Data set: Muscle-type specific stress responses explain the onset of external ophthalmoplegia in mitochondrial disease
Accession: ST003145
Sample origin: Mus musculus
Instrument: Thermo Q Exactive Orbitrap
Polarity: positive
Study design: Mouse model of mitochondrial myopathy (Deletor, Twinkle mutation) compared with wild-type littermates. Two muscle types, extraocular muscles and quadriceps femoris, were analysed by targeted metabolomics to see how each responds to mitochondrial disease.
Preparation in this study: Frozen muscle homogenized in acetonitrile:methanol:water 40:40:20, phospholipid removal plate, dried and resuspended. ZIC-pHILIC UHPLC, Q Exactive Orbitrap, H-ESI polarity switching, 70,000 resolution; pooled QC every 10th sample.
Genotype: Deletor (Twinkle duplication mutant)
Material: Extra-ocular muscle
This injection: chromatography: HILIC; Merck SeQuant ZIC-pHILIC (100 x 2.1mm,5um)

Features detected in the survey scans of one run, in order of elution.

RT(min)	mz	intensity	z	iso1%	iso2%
18.44	103.087	2.6e5	-	-	-
18.48	124.041	1.6e5	-	-	-
18.52	139.123	3.8e5	-	-	-
18.58	58.065	1.6e5	-	-	-
18.60	139.123	4.1e5	-	-	-
18.70	58.065	1.7e5	-	-	-
18.72	148.097	3.2e5	-	-	-
18.74	74.098	2.5e5	-	-	-
18.78	139.018	1.5e6	-	-	-
18.78	136.022	4.4e5	-	-	-
18.78	74.098	8.9e4	-	-	-
18.80	59.061	7.2e5	-	-	-
18.86	74.098	2.4e5	-	-	-
18.88	132.077	2.5e5	-	-	-
18.94	136.022	4.8e5	-	-	-
19.00	114.066	1.8e6	-	-	-
19.00	90.055	4.6e5	-	-	-
19.04	132.077	3.5e5	-	-	-
19.10	118.082	1.0e5	-	-	-
19.12	148.097	3.1e5	-	-	-
19.12	58.065	1.7e5	-	-	-
19.14	137.071	7.3e5	-	-	-
19.14	83.060	6.8e5	-	-	-
19.14	69.045	3.5e5	-	-	-
19.16	136.022	4.9e5	-	-	-
19.16	139.123	4.2e5	-	-	-
19.20	59.061	6.7e5	-	-	-
19.22	118.083	1.0e5	-	-	-
19.28	136.022	4.3e5	-	-	-
19.34	132.077	2.1e6	-	-	-
19.34	137.071	9.2e5	-	-	-
19.34	162.112	1.5e5	-	-	-
19.34	147.076	1.4e5	-	-	-
19.48	104.071	1.4e6	-	-	-
19.48	136.022	4.8e5	-	-	-
19.48	58.065	1.7e5	-	-	-
19.50	114.066	1.8e6	-	-	-
19.50	83.060	6.5e5	-	-	-
19.50	102.091	4.5e5	1	7	-
19.54	231.116	1.2e5	-	-	-
19.58	58.065	1.7e5	-	-	-
19.62	136.022	4.3e5	-	-	-
19.64	139.018	1.4e6	-	-	-
19.64	139.123	4.3e5	-	-	-
19.64	118.082	1.1e5	-	-	-
19.70	118.090	9.5e4	-	-	-
19.72	136.022	4.4e5	-	-	-
19.76	139.018	1.6e6	-	-	-
19.76	114.066	1.6e6	-	-	-
19.80	58.065	1.6e5	-	-	-
19.82	284.197	6.7e5	1	13	-
19.82	143.040	6.7e5	-	-	-
19.82	218.984	5.2e5	-	-	-
19.82	139.123	4.3e5	-	-	-
19.82	257.153	3.5e5	-	-	-
19.82	197.008	3.3e5	-	-	-
19.82	182.024	3.2e5	1	17	-
19.82	148.097	3.1e5	-	-	-
19.82	197.017	2.4e5	-	-	-
19.82	166.046	2.1e5	-	-	-
19.82	217.008	1.5e5	-	-	-
19.82	155.982	1.2e5	-	-	-
19.82	201.030	1.2e5	-	-	-
19.82	221.017	1.1e5	-	-	-
19.82	181.031	1.0e5	-	-	-
19.82	140.997	9.7e4	-	-	-
19.82	300.645	9.2e4	3	36	-
19.82	213.094	8.8e4	-	-	-
19.90	58.065	1.6e5	-	-	-
19.96	82.014	1.3e5	-	-	-
20.02	58.065	1.7e5	-	-	-
20.02	118.082	1.1e5	-	-	-
20.04	136.022	4.5e5	-	-	-
20.04	69.045	3.0e5	-	-	-
20.06	118.082	9.2e4	-	-	-
20.13	198.001	2.0e5	-	-	-
20.15	139.018	1.5e6	-	-	-
20.17	114.066	1.6e6	-	-	-
20.17	83.060	6.4e5	-	-	-
20.17	139.123	4.6e5	-	-	-
20.19	58.065	1.7e5	-	-	-
20.23	118.082	1.1e5	-	-	-
20.31	136.022	4.9e5	-	-	-
20.35	114.066	1.6e6	-	-	-
20.35	60.056	9.4e4	-	-	-
20.37	58.065	1.5e5	-	-	-
20.45	139.018	1.5e6	-	-	-
20.45	123.040	1.1e6	-	-	-
20.45	97.991	7.8e5	-	-	-
20.45	136.022	4.5e5	-	-	-
20.45	139.123	4.4e5	-	-	-
20.45	58.065	1.6e5	-	-	-
20.55	58.065	1.6e5	-	-	-
20.57	212.106	1.1e5	-	-	-
20.73	118.082	9.0e4	-	-	-
20.75	139.018	1.4e6	-	-	-
20.75	119.040	3.9e5	-	-	-
20.77	114.066	1.9e6	-	-	-
20.77	136.022	5.3e5	-	-	-
20.77	141.051	2.0e5	-	-	-
